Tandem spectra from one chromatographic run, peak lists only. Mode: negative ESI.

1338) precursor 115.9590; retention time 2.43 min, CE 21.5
69.627[35]
99.924[100]
115.959[7]

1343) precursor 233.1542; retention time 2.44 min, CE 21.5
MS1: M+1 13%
61.930[2]
83.049[2]
188.943[2]
190.197[2]
233.154[100]

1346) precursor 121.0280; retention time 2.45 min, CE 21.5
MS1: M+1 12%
69.881[45]
69.886[11]
121.028[100]

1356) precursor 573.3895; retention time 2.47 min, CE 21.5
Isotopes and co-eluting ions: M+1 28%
57.042[6]
86.015[2]
242.081[3]
288.292[60]
400.144[3]
513.291[4]
513.368[100]
525.556[3]

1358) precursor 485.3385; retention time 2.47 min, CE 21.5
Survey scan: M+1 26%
76.037[3]
137.118[3]
214.047[5]
288.293[100]
485.337[32]

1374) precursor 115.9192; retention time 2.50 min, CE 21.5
70.954[2]
99.924[11]
115.919[100]

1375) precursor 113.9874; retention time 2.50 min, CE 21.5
68.994[100]
69.998[86]
97.930[71]
113.988[15]

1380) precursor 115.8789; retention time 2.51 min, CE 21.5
69.381[49]
99.924[100]

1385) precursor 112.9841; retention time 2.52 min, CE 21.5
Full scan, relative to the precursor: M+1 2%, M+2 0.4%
68.994[100]
70.547[2]
112.984[10]

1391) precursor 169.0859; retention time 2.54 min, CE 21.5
53.942[7]
57.062[7]
94.017[7]
125.096[100]
169.086[36]

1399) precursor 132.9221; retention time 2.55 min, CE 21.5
100.932[7]
115.919[100]
116.919[5]
132.922[20]

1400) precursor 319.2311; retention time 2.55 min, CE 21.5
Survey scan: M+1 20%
70.151[11]
70.155[3]
97.265[1]
145.200[1]
243.812[2]
319.231[100]

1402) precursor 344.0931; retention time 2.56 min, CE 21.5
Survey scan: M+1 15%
54.995[11]
65.044[10]
99.924[59]
100.932[14]
115.919[51]
116.928[10]
144.922[46]
149.936[20]
193.926[13]
299.095[100]
313.873[12]
340.238[12]

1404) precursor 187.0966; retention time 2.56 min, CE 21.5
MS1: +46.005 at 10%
65.056[5]
97.930[11]
98.938[14]
99.924[10]
113.925[34]
125.096[45]
141.958[5]
142.928[5]
145.833[5]
158.892[5]
159.893[8]
187.097[100]

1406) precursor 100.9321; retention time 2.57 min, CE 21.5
99.924[39]
100.902[1]
100.924[37]
100.932[100]
100.966[1]
101.023[1]

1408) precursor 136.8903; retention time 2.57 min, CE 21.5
79.050[4]
93.033[8]
93.044[4]
136.890[100]

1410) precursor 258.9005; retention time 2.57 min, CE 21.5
99.924[4]
200.858[100]

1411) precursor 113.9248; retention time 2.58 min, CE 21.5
52.074[1]
68.994[17]
69.997[16]
97.930[12]
113.925[100]

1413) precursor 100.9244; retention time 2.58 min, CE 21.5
99.924[42]
100.898[1]
100.924[41]
100.932[100]
100.963[1]

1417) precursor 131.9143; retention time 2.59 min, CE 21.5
99.924[11]
100.932[6]
115.919[100]

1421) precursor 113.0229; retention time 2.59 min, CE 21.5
68.994[100]
69.955[2]

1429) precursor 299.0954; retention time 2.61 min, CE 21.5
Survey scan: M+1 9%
69.060[85]
116.927[14]
118.960[3]
154.046[3]
248.981[3]
255.103[3]
299.095[100]

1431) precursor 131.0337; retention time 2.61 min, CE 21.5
87.044[17]
99.924[50]
113.925[100]
118.105[5]

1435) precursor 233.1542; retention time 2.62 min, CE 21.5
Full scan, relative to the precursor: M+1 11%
83.049[3]
102.874[2]
188.940[2]
233.154[100]

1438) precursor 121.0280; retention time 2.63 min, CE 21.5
70.478[14]
70.482[15]
77.340[4]
121.028[100]

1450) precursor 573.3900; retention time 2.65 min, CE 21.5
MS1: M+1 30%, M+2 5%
57.042[6]
70.066[3]
224.069[2]
288.292[39]
513.369[100]
573.390[1]

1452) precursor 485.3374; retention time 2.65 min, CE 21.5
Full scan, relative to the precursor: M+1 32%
53.927[3]
196.037[3]
214.048[2]
288.292[100]
288.327[1]
485.338[57]

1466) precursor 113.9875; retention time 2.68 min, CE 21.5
68.994[100]
69.998[81]
97.930[72]
113.988[17]

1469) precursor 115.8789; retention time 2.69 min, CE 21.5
99.924[100]

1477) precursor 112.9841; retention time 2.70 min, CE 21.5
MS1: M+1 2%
68.994[100]
70.508[1]
112.984[10]

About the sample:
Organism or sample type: Solanum lycopersicum
Instrument: Thermo Q Exactive Plus Orbitrap
Method: C30 reversed phase, negative mode
Strain: Moneymaker
Material: roots
Extract: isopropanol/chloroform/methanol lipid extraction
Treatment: control (no waterlogging)
This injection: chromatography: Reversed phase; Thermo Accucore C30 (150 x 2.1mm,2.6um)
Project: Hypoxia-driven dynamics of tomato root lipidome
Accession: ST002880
